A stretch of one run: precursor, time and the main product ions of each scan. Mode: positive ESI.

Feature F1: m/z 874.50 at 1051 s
534.2952 100
518.3230 29
535.2982 27
536.3002 14
868.5168 10
519.3226 10
475.2203 7
869.4951 6
852.5272 6
496.3452 5
859.4739 4
872.5146 4
870.4919 4
537.2966 4
584.3082 3
871.5165 3
853.7960 3
568.3440 3

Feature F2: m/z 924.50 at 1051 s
534.2977 100
518.3215 37
535.2977 36
496.3427 24
536.2950 12
519.3263 12
497.3387 6
475.2200 6
537.2963 4
922.0076 3
909.9518 3
902.5697 3
909.4852 3
910.5768 3
907.9691 3
921.6573 3
910.4534 2
913.4789 2

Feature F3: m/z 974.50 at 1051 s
534.2927 100
496.3368 81
497.3425 42
518.3193 39
535.2952 33
536.2944 16
519.3207 12
599.4385 9
498.3427 6
478.3235 5
475.2216 4
970.6172 4
184.0717 4
537.2960 4
954.6178 3
971.5958 3
104.1044 3
600.4421 3

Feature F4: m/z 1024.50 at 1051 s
1013.6548 100
534.2936 98
1014.6629 60
535.2943 40
518.3208 33
1015.6541 28
536.2955 15
519.3250 11
496.3379 9
1016.6434 9
475.2176 6
537.2979 4
497.3410 3
1002.6484 3
1008.6083 3
1003.6580 3
104.1060 3
1018.6158 2

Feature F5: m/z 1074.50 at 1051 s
534.2961 100
535.3003 33
496.3386 22
518.3225 21
536.2945 18
1063.6730 9
1052.5491 8
1053.6063 8
1064.6755 7
1054.5494 7
1071.6376 7
497.3444 6
584.3132 5
1058.6659 5
1065.6495 5
1062.5748 5
519.3302 5
1056.6536 5

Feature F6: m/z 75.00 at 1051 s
59.0492 100
69.0451 18
70.0666 14
53.0026 13
61.0363 12
60.0446 7
53.0375 6
60.0807 6
72.0783 4
55.0543 4
73.0652 3
71.0693 3
72.0441 3
58.0623 2
68.0496 2
51.0228 1

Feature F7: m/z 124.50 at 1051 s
118.0869 100
58.0657 65
59.0498 38
73.0649 25
65.0384 20
59.0729 16
121.0303 15
122.0952 14
72.0809 14
120.0798 13
117.0673 12
93.0586 12
81.0700 11
109.0762 10
70.0658 10
79.0534 10
77.0389 10
91.0539 9

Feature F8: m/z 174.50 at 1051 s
158.1529 100
149.0221 46
162.1137 35
135.0421 35
156.0777 24
157.0890 20
159.1566 20
163.0377 19
117.0552 17
163.1129 17
150.0290 17
151.1246 16
158.1014 16
105.0711 16
171.1509 15
170.0949 14
164.1347 14
115.0549 13

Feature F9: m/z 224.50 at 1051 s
205.1598 100
149.0238 93
165.0532 37
220.1837 28
204.1472 24
73.0646 23
206.1650 23
159.0631 22
211.2066 21
93.0697 21
207.1711 20
222.1163 20
179.1189 20
77.0379 20
91.0546 20
177.0548 20
214.2503 19
219.1777 19

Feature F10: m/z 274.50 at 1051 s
149.0234 100
256.2997 18
150.0267 10
249.1844 9
205.0876 8
223.1341 7
121.1010 4
57.0696 4
165.0551 4
121.0281 4
135.1172 4
257.3048 3
253.1821 3
221.1180 3
267.1613 3
251.2018 3
201.0451 3
147.1162 3

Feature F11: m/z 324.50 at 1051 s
304.3005 100
277.2174 70
147.0803 46
295.2269 30
305.3009 28
212.2396 22
278.2184 16
293.2079 14
91.0543 14
209.1189 13
237.1156 10
121.1027 8
279.2314 8
119.0844 7
259.2044 7
269.1409 7
313.2484 6
306.2166 6

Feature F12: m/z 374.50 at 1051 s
149.0222 100
365.3003 49
85.0286 39
296.2945 34
355.2624 34
371.2644 33
341.2408 31
363.1570 28
361.2292 26
333.2466 26
351.1897 24
372.2458 24
357.2071 24
341.0870 23
353.1986 23
369.2051 22
352.2102 22
148.0777 21

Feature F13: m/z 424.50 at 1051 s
422.3226 100
397.3060 59
359.2894 52
383.2796 51
401.2765 50
385.2015 42
393.2735 39
415.3123 38
405.1562 36
391.2840 35
407.2718 34
277.2029 34
384.2699 33
161.1340 33
269.1882 33
329.2376 33
414.3123 32
389.2718 31

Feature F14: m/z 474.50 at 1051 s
184.0731 100
104.1069 42
185.0764 26
313.2755 21
125.0005 10
258.1116 10
419.2581 7
105.1103 7
166.0640 6
86.0968 6
314.2791 5
186.0784 4
60.0815 3
163.0164 2
420.2573 1
454.2940 1
71.0829 1
341.0190 1

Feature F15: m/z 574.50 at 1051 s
496.3436 100
497.3473 32
466.3004 29
518.3224 27
184.0750 20
339.2936 19
525.2381 19
568.3389 19
570.3572 17
534.3010 15
464.2816 13
467.3028 11
569.3314 11
104.1075 11
459.2500 9
478.3230 8
563.3018 8
561.3765 8

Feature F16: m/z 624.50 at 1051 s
534.2971 100
616.1788 93
617.1830 44
535.2992 32
610.1906 31
355.0703 19
475.2234 19
611.1901 19
536.2928 16
608.2281 16
518.3218 14
612.1921 10
618.1796 10
614.1788 10
557.1682 10
602.2903 8
104.1052 8
356.0733 8

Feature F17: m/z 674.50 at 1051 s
534.2966 100
616.1796 56
617.1710 27
535.2975 26
518.3198 19
585.3793 16
429.0938 13
536.3004 12
475.2226 12
496.3416 11
329.1471 10
662.2478 8
561.3798 8
663.4097 8
355.0686 7
664.3574 7
578.4154 7
654.1293 7

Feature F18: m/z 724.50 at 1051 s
534.2962 100
535.3006 26
518.3222 24
184.0725 21
708.4052 20
636.4366 18
616.1710 17
536.2955 15
713.2331 15
701.5624 15
710.1486 14
701.1651 14
637.4507 13
475.2204 13
710.4528 13
722.4427 11
709.3848 11
655.1380 11

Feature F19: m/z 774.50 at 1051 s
534.2957 100
518.3184 41
535.2942 31
475.2193 15
184.0719 14
757.5413 13
753.4731 12
758.2209 12
759.2233 11
536.3009 11
760.2203 10
496.3337 10
767.5146 8
519.3253 8
756.5553 7
476.2307 7
459.2431 7
761.1896 6

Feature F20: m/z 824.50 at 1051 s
534.2993 100
518.3250 77
535.3030 33
519.3265 29
536.3001 13
806.5604 5
475.2290 5
520.3221 5
459.2532 5
807.5553 3
820.5434 3
496.3390 2
822.5253 2
537.3096 2
821.5362 2
819.5056 2
184.0754 2
818.3572 1

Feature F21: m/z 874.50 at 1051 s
534.2969 100
535.3007 41
518.3237 39
536.2947 20
868.5163 18
869.5212 12
475.2201 12
496.3416 10
519.3194 9
852.5317 8
870.5214 6
584.3106 6
568.3381 5
459.2526 5
871.5303 4
866.4551 4
872.4970 4
855.5650 4

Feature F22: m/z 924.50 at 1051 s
534.2931 100
518.3209 39
535.2960 35
496.3402 25
536.2901 10
519.3196 10
475.2263 9
497.3358 5
921.4642 4
906.4830 4
902.4984 4
907.4597 4
908.5215 3
910.0087 3
903.5021 3
537.2986 3
916.5881 3
920.5203 3

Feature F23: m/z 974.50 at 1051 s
534.2963 100
496.3408 76
518.3254 35
535.2991 34
497.3450 32
536.2927 16
519.3236 10
599.4325 7
478.3282 7
498.3536 5
537.2957 5
600.4440 3
964.3028 3
970.6283 3
475.2189 3
616.1837 3
965.3243 3
960.6073 2

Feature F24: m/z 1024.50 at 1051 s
534.2980 100
1013.6594 96
1014.6600 60
535.3015 38
518.3242 32
1015.6630 26
496.3433 16
536.2999 14
519.3292 11
1016.6674 8
475.2260 5
1017.6492 5
1002.6663 5
497.3417 5
537.2946 4
1022.5926 4
1003.6622 4
991.6857 3

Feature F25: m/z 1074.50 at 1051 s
534.2973 100
535.3019 33
496.3405 25
518.3251 19
1063.6569 15
536.2958 12
1064.6766 11
1071.6124 10
1065.6729 7
497.3428 6
1072.6841 6
1066.6698 6
1056.6870 5
1055.5714 5
1029.6277 5
1062.6586 5
519.3315 5
1072.6060 5

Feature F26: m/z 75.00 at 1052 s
59.0484 100
61.0289 15
53.0036 9
69.0458 7
60.0488 6
72.0782 6
51.0225 3
60.0795 3
72.0459 3
70.0636 3
67.9869 3
50.0160 3
57.0322 3
56.0531 3
53.0391 2
65.0387 2
64.0030 2
58.0668 1

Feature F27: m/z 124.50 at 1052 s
118.0871 100
58.0656 69
59.0513 32
65.0395 31
59.0723 28
72.0804 25
91.0540 24
119.0860 21
121.0301 12
109.0111 12
55.0541 11
73.0651 11
114.0930 11
67.0558 10
93.0337 10
100.0781 10
122.0974 9
77.0375 9

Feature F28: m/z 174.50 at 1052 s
158.1535 100
149.0234 65
162.1083 48
163.1246 45
135.1006 32
172.1037 31
73.0641 31
135.0445 27
91.0555 27
105.0717 24
139.1099 22
157.0838 22
143.0732 21
170.0967 21
168.0945 21
134.0950 20
121.0313 20
171.1419 20

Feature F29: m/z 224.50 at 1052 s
205.1572 100
149.0220 95
159.0657 41
220.1814 34
145.1000 33
165.0539 33
222.1056 29
217.1086 29
177.0544 25
93.0672 21
91.0526 19
158.0274 19
215.0950 18
221.1194 18
206.1592 17
69.0691 17
219.1731 16
201.1089 16

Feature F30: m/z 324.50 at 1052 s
304.3002 100
277.2159 96
147.0802 90
295.2271 41
305.3023 24
278.2173 21
237.1142 16
293.2129 15
209.1168 12
212.2367 12
91.0541 10
269.1408 9
148.0831 9
296.2319 9
119.0884 8
279.2287 8
259.2036 7
313.2346 7

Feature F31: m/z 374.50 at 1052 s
149.0219 100
147.0770 50
371.2483 45
363.1582 43
355.0710 38
371.0997 35
335.2652 33
85.0278 32
301.2236 29
275.2550 28
347.2512 27
129.0549 27
148.0823 26
357.2729 26
357.1492 24
365.2882 24
327.2510 23
343.2457 23

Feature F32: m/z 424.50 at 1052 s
422.3245 100
415.3213 51
383.2838 46
397.3079 42
395.2756 34
416.3271 32
113.0604 31
407.2871 29
387.2547 29
339.2484 28
386.3067 27
412.2825 27
417.2939 26
409.3013 26
147.0802 25
389.2721 25
133.0984 24
401.3160 23

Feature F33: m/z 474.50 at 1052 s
184.0736 100
104.1074 44
185.0771 27
313.2762 22
258.1128 11
125.0007 11
105.1108 8
166.0641 7
419.2585 7
86.0968 7
314.2812 6
186.0785 5
60.0819 3
163.0160 2
445.1254 2
259.1160 2
454.2910 2
420.2597 1

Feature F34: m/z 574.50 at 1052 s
496.3381 100
518.3174 60
466.2947 58
568.3366 50
339.2901 47
570.3503 46
525.2318 43
497.3395 39
534.2900 36
569.3276 33
464.2790 30
563.3070 28
104.1052 27
184.0729 27
509.2593 24
459.2458 23
467.2962 19
561.3683 17

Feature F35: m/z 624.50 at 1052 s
616.1746 100
534.2931 93
617.1735 36
535.2986 33
610.1888 27
355.0676 17
611.1830 17
608.2264 15
475.2183 14
612.1871 14
518.3181 13
536.2953 11
614.1794 11
557.1568 10
618.1785 8
620.4241 7
496.3372 6
615.1880 5

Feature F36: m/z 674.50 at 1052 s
534.2931 100
616.1710 59
617.1742 36
535.2972 35
475.2208 15
654.1339 12
536.2949 11
329.1448 10
518.3239 10
659.2785 10
429.0833 10
668.1885 9
661.2609 9
657.3364 9
104.1052 7
663.2260 7
670.2474 6
658.4378 6

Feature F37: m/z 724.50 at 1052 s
534.2953 100
184.0738 30
535.3040 24
713.2318 16
475.2198 14
706.4137 14
702.1627 14
536.2979 14
709.4123 13
712.3827 12
518.3262 12
701.3770 12
479.3225 12
425.3771 11
656.1400 11
703.5779 11
704.5604 10
655.1420 10

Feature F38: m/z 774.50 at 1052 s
534.3011 100
518.3266 40
535.3051 25
184.0739 19
536.2979 15
496.3400 13
475.2230 13
755.4824 13
758.2200 13
753.4885 12
519.3320 11
756.5554 10
759.2138 9
616.1708 7
758.1061 7
768.4512 7
608.2218 6
756.0908 6

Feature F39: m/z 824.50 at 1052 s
534.2961 100
518.3229 73
535.3010 42
519.3264 25
536.2978 16
475.2237 6
520.3305 5
459.2508 4
496.3395 4
806.5689 3
537.3008 3
476.2249 2
104.1076 2
807.5742 2
819.3845 1
460.2567 1
820.5232 1
477.2254 1

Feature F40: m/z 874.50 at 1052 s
534.2921 100
535.2932 33
518.3203 31
536.2980 13
868.4918 11
475.2210 8
519.3250 8
869.4806 7
496.3441 5
852.5173 4
870.5184 4
537.2952 4
872.5225 3
459.2407 3
584.3056 3
854.4644 3
872.0029 3
850.5656 3

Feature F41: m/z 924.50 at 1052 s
534.2932 100
518.3199 38
535.2971 31
496.3354 17
536.2892 15
519.3163 14
475.2207 6
906.4582 5
584.2934 4
907.4504 4
497.3448 3
900.5862 3
537.2959 3
903.9641 3
459.2486 3
909.8781 3
906.2557 3
616.1796 3

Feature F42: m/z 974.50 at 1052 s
534.2973 100
496.3409 74
518.3226 34
535.2989 33
497.3464 30
536.2948 16
519.3212 13
599.4373 7
964.3111 7
616.1731 6
478.3267 6
498.3444 5
971.6230 5
965.3059 4
475.2217 3
970.6223 3
510.3605 3
184.0766 3

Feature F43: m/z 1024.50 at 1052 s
534.2976 100
1013.6576 95
1014.6603 60
535.3014 35
518.3239 33
1015.6668 23
536.2982 16
496.3442 12
519.3276 12
1016.6658 9
475.2206 4
537.3059 3
520.3248 3
497.3435 3
1012.6453 3
1003.6671 3
1020.5849 3
1002.6417 3

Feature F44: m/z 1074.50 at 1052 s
534.2963 100
535.3008 34
496.3398 20
518.3232 19
536.3002 15
1064.6748 13
1063.6831 10
1071.6178 8
1065.6516 7
1052.5643 6
519.3257 6
1066.6587 6
1072.6057 6
584.3127 6
497.3486 5
475.2228 4
1068.6764 4
1053.5990 4

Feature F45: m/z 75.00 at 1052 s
59.0505 100
69.0451 17
61.0295 16
60.0520 15
53.0029 11
56.0495 9
72.0809 9
60.0809 8
70.0656 6
53.0356 5
58.0653 4
73.0702 4
72.0437 4
50.0144 4
55.0498 3

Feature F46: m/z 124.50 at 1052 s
118.0870 100
58.0660 51
119.0861 46
59.0507 42
91.0553 27
72.0804 20
115.0539 18
117.0600 16
121.0303 16
59.0725 15
77.0383 14
73.0647 14
65.0392 12
93.0604 12
108.0820 11
122.0966 11
114.0875 10
120.0860 9

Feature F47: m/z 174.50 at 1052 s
158.1518 100
149.0208 81
135.0428 61
135.1034 32
162.1080 31
170.0949 29
163.0375 28
133.0618 22
131.0856 20
105.0696 19
73.0645 19
102.0897 18
136.0560 18
123.1125 17
121.0268 17
143.0866 16
156.0771 16
91.0539 16

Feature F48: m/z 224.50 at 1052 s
149.0230 100
205.1567 89
220.1760 28
159.0622 25
219.1853 20
145.1010 19
93.0689 19
177.1266 18
155.0734 18
129.0681 17
217.1075 17
177.0569 17
203.1426 16
165.0536 16
173.0777 15
161.0930 14
204.1442 14
185.1051 14

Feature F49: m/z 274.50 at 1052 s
149.0244 100
256.3007 18
150.0283 10
249.1871 9
205.0874 7
223.1348 7
57.0707 5
253.1845 4
165.0549 4
257.3047 4
135.1189 4
251.2016 3
81.0701 3
201.0469 3
270.3123 3
121.1022 3
203.1043 3
133.1002 3

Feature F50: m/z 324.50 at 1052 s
147.0807 100
304.3002 34
277.2168 31
295.2267 13
148.0839 12
119.0862 11
209.1187 10
305.3020 8
91.0540 8
278.2198 7
212.2372 7
237.1118 6
135.1169 5
279.2290 4
269.1403 4
296.2325 3
121.1022 3
293.2134 3

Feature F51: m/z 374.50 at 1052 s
147.0800 100
149.0231 91
365.2747 43
371.2550 42
363.1522 41
371.1146 35
148.0851 35
296.2957 34
275.2595 31
351.1940 30
313.2172 30
350.3223 28
119.0844 28
355.2185 27
368.3151 24
347.2517 24
282.2749 23
331.2592 23

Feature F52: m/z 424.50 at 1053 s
422.3256 100
389.2668 54
383.2741 49
147.0842 48
409.2927 45
397.3090 44
419.2964 43
415.3142 40
401.3166 35
410.3192 34
325.2573 32
279.2272 30
133.0978 29
149.0239 28
387.2769 28
414.3116 27
403.2835 27
407.2807 25

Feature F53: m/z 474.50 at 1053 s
184.0732 100
104.1061 45
185.0766 30
313.2749 21
258.1120 11
125.0006 10
419.2577 7
105.1104 7
166.0629 7
86.0967 7
314.2798 5
186.0783 4
60.0816 3
163.0164 2
420.2599 2
454.2935 1
71.0797 1
181.0275 1

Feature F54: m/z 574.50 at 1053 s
496.3377 100
497.3400 35
466.2942 28
518.3160 25
568.3302 23
570.3508 19
525.2366 19
184.0737 18
339.2829 15
534.2905 15
569.3355 14
104.1076 13
464.2791 12
478.3215 11
561.3658 10
519.3290 9
467.2986 9
560.2032 9

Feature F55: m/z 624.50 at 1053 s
534.2941 100
616.1763 82
617.1787 38
535.3000 32
610.1844 27
608.2286 16
536.2932 16
611.1772 15
355.0687 15
475.2236 15
612.1829 12
518.3200 11
614.1808 10
557.1610 9
618.1806 9
602.2822 8
613.2057 7
496.3412 7

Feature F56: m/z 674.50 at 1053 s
534.2961 100
616.1751 55
535.2986 33
617.1821 24
536.2983 20
475.2208 16
654.1240 15
659.2703 12
518.3226 11
585.3774 10
429.0857 10
652.3912 10
661.2795 10
666.1825 9
584.3072 9
658.3735 9
543.2189 8
655.3519 8

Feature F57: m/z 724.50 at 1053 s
534.3003 100
184.0746 22
535.2999 21
518.3229 16
719.3789 16
708.3841 15
479.3189 14
475.2249 14
536.2992 12
655.1425 12
691.3643 12
711.3950 12
701.1466 12
684.3839 11
706.3937 11
387.0986 10
425.3754 10
584.3240 10

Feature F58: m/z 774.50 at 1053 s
534.2956 100
535.2920 36
518.3169 36
184.0728 21
758.2273 13
536.2916 13
753.4826 13
475.2234 11
759.2362 11
496.3390 9
758.0893 9
519.3242 9
768.5096 8
754.4933 8
755.4544 8
760.2223 7
756.5406 7
459.2468 7

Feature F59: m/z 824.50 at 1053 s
534.2975 100
518.3231 89
519.3271 32
535.3022 30
536.2983 13
806.5558 10
475.2229 7
520.3265 7
459.2521 6
807.5721 4
496.3427 4
820.5266 3
537.2945 3
821.5352 3
184.0753 3
808.5605 3
816.4690 2
104.1084 2

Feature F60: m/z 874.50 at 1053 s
534.2941 100
518.3187 37
535.3000 31
536.2903 16
868.4994 10
519.3201 10
496.3353 8
475.2210 8
869.4916 4
863.4461 4
852.5253 4
870.4996 4
872.0049 4
616.1674 4
537.3023 3
104.1046 3
568.3302 3
459.2496 3

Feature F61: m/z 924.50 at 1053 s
534.2925 100
518.3216 34
535.2955 33
496.3384 16
536.2905 15
519.3248 11
908.5244 5
497.3430 4
475.2155 4
608.2306 4
584.3169 3
905.9525 3
921.4780 3
922.6089 3
907.4600 3
915.9991 3
913.5336 3
537.2982 3

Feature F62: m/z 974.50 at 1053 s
496.3394 100
534.2944 89
497.3401 41
518.3228 36
535.3006 29
616.1721 19
964.3101 19
536.2972 13
965.3212 11
519.3286 11
599.4356 7
498.3496 7
966.3296 7
617.1880 7
478.3269 6
970.6201 6
972.5956 5
969.5753 5

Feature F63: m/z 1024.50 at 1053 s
1013.6541 100
534.2961 85
1014.6576 54
518.3237 27
535.2996 25
1015.6582 23
536.2910 12
519.3261 10
1016.6635 9
496.3402 9
475.2216 6
1002.6586 4
1011.5953 4
1003.6590 4
537.2969 3
1017.6633 3
1018.6414 3
497.3397 2

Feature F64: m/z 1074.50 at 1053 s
534.2937 100
535.2975 32
518.3183 22
1063.6556 16
496.3361 16
536.2910 15
1064.6671 13
1065.6523 12
1071.6263 8
584.3063 7
519.3209 6
1051.6196 6
497.3482 6
1058.6720 5
1070.6198 5
1052.5277 4
1072.6057 4
1066.5935 4

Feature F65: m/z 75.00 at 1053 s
59.0482 100
69.0419 25
61.0327 14
53.0003 11
60.0807 8
60.0463 6
58.0633 6
70.0648 6
53.0380 5
72.0797 5
56.0547 4
72.0414 3
68.0463 3
50.0153 3
66.0378 2
51.0237 1

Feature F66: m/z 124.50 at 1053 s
118.0842 100
119.0851 73
58.0649 57
59.0485 43
91.0524 34
65.0379 21
77.0380 21
59.0714 17
115.0534 15
117.0695 14
121.0295 14
72.0781 13
73.0637 12
104.0599 11
93.0599 11
114.0873 11
107.0702 11
78.0438 10

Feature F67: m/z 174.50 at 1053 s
158.1522 100
149.0235 52
135.0447 30
162.1131 29
163.1237 26
73.0648 20
158.0934 20
105.0688 18
130.0730 16
152.1426 16
107.0480 14
95.0487 14
171.1466 13
115.0561 13
159.1617 13
170.0942 13
133.0962 13
150.0253 13

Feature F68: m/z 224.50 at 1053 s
205.1573 100
149.0235 95
219.1731 26
220.1819 24
177.0552 24
159.0666 23
203.1437 20
222.1163 20
217.1069 20
206.1576 20
165.0572 20
221.1186 18
57.0688 18
91.0517 17
221.1861 17
161.0978 17
209.1572 17
145.0990 16

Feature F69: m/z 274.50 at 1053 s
149.0231 100
256.2995 13
150.0252 11
249.1860 8
205.0849 6
57.0710 4
270.3104 4
81.0700 3
121.0997 3
223.1324 3
121.0271 3
253.1765 3
133.0983 3
221.1161 3
201.0432 3
95.0859 3
270.2782 3
255.1901 3

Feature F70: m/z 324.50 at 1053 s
147.0801 100
304.2996 23
277.2166 21
148.0837 21
119.0841 10
295.2253 9
209.1172 5
278.2184 5
305.3019 5
237.1106 5
91.0548 4
212.2376 4
121.1011 3
293.2035 3
279.2247 3
296.2289 3
291.1988 2
313.2317 2

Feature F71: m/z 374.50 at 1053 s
147.0788 100
149.0233 53
148.0836 40
371.2424 25
275.2583 22
355.2170 20
363.1647 20
341.2604 15
119.0859 15
349.1305 14
335.2768 13
85.0257 13
351.1958 13
282.2767 12
333.2149 12
129.0531 11
341.0898 11
371.1186 11

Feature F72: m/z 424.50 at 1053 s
422.3252 100
401.2798 64
415.3190 51
411.2974 40
393.2932 37
383.2975 35
395.2718 34
409.2994 34
147.0788 33
389.2677 32
403.2487 29
397.3125 29
399.2724 29
419.2244 29
185.1169 27
323.2296 25
375.2852 25
416.3200 25

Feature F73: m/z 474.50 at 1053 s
184.0734 100
104.1060 34
185.0769 23
313.2754 18
125.0004 9
258.1119 9
105.1100 7
419.2560 6
86.0965 6
166.0644 6
314.2797 5
186.0786 4
60.0815 3
163.0180 2
71.0811 1
181.0267 1
420.2640 1
454.2962 1

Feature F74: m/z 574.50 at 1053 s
496.3386 100
466.2951 29
497.3417 25
568.3370 24
518.3189 24
525.2368 20
569.3248 20
570.3489 18
339.2888 17
534.2899 17
184.0733 15
509.2585 13
464.2838 11
104.1080 11
467.2980 11
560.1950 10
478.3177 10
459.2468 9

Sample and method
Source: Homo sapiens
Mass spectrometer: TripleTOF 5600+
Study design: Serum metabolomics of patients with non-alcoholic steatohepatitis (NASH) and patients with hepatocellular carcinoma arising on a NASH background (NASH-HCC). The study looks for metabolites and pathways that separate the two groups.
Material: serum
Method: SWATH positive mode
Clinical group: NASH with hepatocellular carcinoma
Project: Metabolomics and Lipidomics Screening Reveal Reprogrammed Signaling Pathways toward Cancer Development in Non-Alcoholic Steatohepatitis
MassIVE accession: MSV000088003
